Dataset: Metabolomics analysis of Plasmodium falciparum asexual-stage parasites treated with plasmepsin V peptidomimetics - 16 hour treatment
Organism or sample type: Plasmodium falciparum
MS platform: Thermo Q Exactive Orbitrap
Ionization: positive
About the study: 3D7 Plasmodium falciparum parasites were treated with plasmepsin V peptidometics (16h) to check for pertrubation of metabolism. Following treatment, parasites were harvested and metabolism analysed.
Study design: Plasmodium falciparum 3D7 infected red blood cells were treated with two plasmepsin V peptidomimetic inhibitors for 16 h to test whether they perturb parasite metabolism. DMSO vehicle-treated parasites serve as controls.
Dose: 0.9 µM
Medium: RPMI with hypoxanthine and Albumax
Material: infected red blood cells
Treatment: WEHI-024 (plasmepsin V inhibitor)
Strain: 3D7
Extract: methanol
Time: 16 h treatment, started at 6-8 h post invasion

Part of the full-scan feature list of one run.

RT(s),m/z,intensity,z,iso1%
965,719.598,3.6e4,-,-
965,924.486,3.5e4,-,-
965,280.162,3.5e4,-,-
965,820.555,3.3e4,-,-
965,226.180,3.2e4,-,-
965,815.697,3.1e4,-,-
965,636.634,3.1e4,-,-
966,751.590,4.2e4,-,-
966,784.582,3.8e4,-,-
966,698.544,3.7e4,-,-
966,737.586,3.5e4,-,-
967,412.764,9.0e4,-,-
967,512.721,7.1e4,-,-
967,720.598,4.5e4,-,-
967,299.712,3.8e4,-,-
967,526.373,3.3e4,-,-
967,682.517,3.3e4,-,-
968,650.635,6.2e4,-,-
968,687.606,4.3e4,-,-
968,600.660,4.3e4,-,-
968,648.652,3.2e4,-,-
969,447.069,5.7e4,-,-
969,177.091,4.2e4,-,-
969,736.587,3.5e4,-,-
969,163.133,3.4e4,-,-
969,652.629,3.2e4,-,-
970,786.565,9.2e4,-,-
970,273.037,5.6e4,-,-
970,637.628,3.7e4,-,-
970,159.117,3.7e4,-,-
971,886.519,6.4e4,-,-
972,195.065,4.2e4,-,-
973,96.928,1.1e5,-,-
973,329.005,6.9e4,-,-
973,700.615,4.9e4,-,-
974,340.203,5.7e4,-,-
974,340.339,5.5e4,-,-
974,227.218,3.5e4,-,-
974,851.546,3.2e4,-,-
974,285.742,3.2e4,-,-
